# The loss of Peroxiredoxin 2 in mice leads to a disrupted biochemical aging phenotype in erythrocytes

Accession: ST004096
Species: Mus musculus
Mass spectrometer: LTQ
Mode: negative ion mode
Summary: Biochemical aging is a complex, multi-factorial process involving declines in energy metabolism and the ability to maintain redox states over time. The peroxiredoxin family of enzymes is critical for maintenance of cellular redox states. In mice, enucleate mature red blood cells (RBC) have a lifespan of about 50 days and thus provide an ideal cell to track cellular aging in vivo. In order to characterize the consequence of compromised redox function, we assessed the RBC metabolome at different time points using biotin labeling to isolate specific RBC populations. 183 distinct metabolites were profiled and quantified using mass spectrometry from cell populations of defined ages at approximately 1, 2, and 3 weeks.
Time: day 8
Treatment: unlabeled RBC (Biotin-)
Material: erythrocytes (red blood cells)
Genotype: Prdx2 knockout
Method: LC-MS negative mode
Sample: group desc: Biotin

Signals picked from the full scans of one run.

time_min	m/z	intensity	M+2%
5.53	662.7	1.5e4	-
5.53	410.5	7.8e3	-
5.53	844.3	7.5e3	-
5.53	422.6	6.5e3	-
5.53	681.4	6.4e3	-
5.53	856.5	6.0e3	-
5.53	630.4	4.6e3	-
5.53	512.4	2.8e3	-
5.54	719.6	1.2e4	-
5.54	148.2	1.1e4	-
5.54	496.3	9.6e3	-
5.54	178.2	8.5e3	-
5.54	710.2	8.1e3	-
5.54	506.9	7.4e3	-
5.54	337.3	6.6e3	-
5.54	441.8	6.1e3	-
5.54	272.4	5.8e3	-
5.54	555.6	5.7e3	-
5.54	468.1	5.2e3	-
5.54	674.3	4.0e3	-
5.54	118.2	3.4e3	-
5.54	155.1	1.3e4	-
5.54	664.1	1.2e4	-
5.54	456.7	9.6e3	-
5.54	835.3	9.0e3	-
5.54	855.2	8.3e3	-
5.54	644.7	7.7e3	-
5.54	349.3	7.2e3	-
5.54	666.9	6.3e3	-
5.54	593.6	6.0e3	-
5.54	868.8	5.1e3	-
5.54	788.4	5.0e3	-
5.54	430.3	3.4e3	-
5.54	432.4	2.9e3	-
5.55	820.3	1.5e4	-
5.55	862.2	1.4e4	-
5.55	114.2	7.5e3	-
5.55	708.2	7.0e3	-
5.55	457.5	6.7e3	-
5.55	655.2	6.1e3	-
